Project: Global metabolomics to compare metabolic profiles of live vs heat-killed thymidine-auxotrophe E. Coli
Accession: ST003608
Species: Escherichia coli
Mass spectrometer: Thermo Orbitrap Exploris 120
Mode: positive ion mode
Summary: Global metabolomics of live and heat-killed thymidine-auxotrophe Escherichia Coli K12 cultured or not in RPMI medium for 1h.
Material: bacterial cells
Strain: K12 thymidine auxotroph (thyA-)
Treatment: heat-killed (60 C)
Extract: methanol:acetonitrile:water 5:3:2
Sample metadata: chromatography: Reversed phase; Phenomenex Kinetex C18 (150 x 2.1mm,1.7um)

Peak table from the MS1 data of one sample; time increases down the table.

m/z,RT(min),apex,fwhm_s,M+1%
403.327,3.73,1.8e5,2,-
745.557,3.73,1.7e5,5,-
217.105,3.73,1.4e5,91,-
723.587,3.73,1.2e5,4,-
721.580,3.73,8.9e4,2,-
473.318,3.73,7.5e4,1,-
114.558,3.73,7.7e5,3,-
354.932,3.73,6.1e5,4,-
224.988,3.73,5.9e5,4,18
169.046,3.73,4.8e5,2,-
315.929,3.73,4.5e5,2,-
74.531,3.73,2.6e5,2,-
128.019,3.73,2.6e5,2,-
176.952,3.73,2.6e5,3,-
257.939,3.73,2.3e5,1,-
388.342,3.73,1.8e5,2,-
178.949,3.73,1.5e5,4,-
202.996,3.73,1.5e5,1,-
361.872,3.73,1.4e5,1,-
320.908,3.73,1.2e5,1,-
334.912,3.74,6.5e5,2,-
293.885,3.74,4.2e5,2,-
388.795,3.74,4.0e5,2,-
416.374,3.74,3.1e5,2,-
176.954,3.74,3.1e5,4,-
98.961,3.74,2.5e5,1,-
399.287,3.74,2.5e5,1,-
324.884,3.74,2.3e5,2,-
102.553,3.74,2.2e5,3,-
322.888,3.74,2.2e5,1,-
309.900,3.74,2.1e5,2,-
409.272,3.74,2.1e5,3,-
70.991,3.74,2.0e5,2,-
74.032,3.74,2.0e5,3,-
171.959,3.74,1.8e5,2,-
720.545,3.74,1.7e5,7,-
201.973,3.74,1.3e5,2,-
345.920,3.74,9.8e4,1,-
94.546,3.74,9.5e5,2,-
142.991,3.74,9.1e5,4,-
